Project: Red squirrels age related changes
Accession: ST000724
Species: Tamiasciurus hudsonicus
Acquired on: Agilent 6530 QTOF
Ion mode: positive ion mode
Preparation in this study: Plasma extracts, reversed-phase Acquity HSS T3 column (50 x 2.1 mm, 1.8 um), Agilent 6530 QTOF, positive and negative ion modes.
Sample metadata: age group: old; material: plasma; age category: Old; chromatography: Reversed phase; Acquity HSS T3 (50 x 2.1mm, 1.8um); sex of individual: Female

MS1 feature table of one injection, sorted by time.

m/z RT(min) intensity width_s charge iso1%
825.633 27.31 3.8e3 14 - -
932.735 27.31 3.4e3 24 - -
873.699 27.32 8.0e3 38 - -
827.693 27.32 1.1e4 7 1 61
182.971 27.32 5.8e3 64 - -
889.714 27.32 5.5e3 18 - -
805.608 27.32 3.8e3 17 - -
888.652 27.33 4.9e3 8 - -
866.667 27.34 1.9e4 8 1 56
868.696 27.36 4.0e3 8 - -
733.546 27.37 4.0e3 13 1 51
879.728 27.37 4.0e3 24 - -
917.726 27.38 3.4e3 80 - -
176.953 27.39 5.3e3 95 - -
174.958 27.41 7.8e3 95 - -
673.585 27.42 3.8e3 53 - -
827.659 27.42 6.2e3 16 - -
945.689 27.43 1.0e4 13 1 61
864.648 27.46 8.8e3 10 - -
865.666 27.46 5.5e3 8 - -
828.660 27.46 3.6e3 15 - -
834.679 27.47 1.0e4 8 1 58
676.622 27.49 1.0e4 7 1 45
943.732 27.49 3.4e3 20 - -
965.722 27.50 8.1e3 39 1 69
654.640 27.50 5.8e3 8 1 47
930.751 27.51 6.0e3 21 - -
892.709 27.52 5.6e3 12 - -
889.725 27.53 3.4e3 3 - -
169.984 27.55 6.3e3 95 - -
811.635 27.55 3.4e3 26 - -
787.615 27.55 3.3e3 13 - -
631.530 27.56 3.7e3 8 - -
573.432 27.57 3.3e3 9 1 43
717.558 27.59 3.9e3 16 - -
695.695 27.61 3.8e3 9 1 56
622.615 27.62 2.0e4 8 1 47
604.604 27.62 1.2e4 7 1 44
868.690 27.64 7.8e3 13 1 63
947.698 27.66 1.7e4 21 1 61
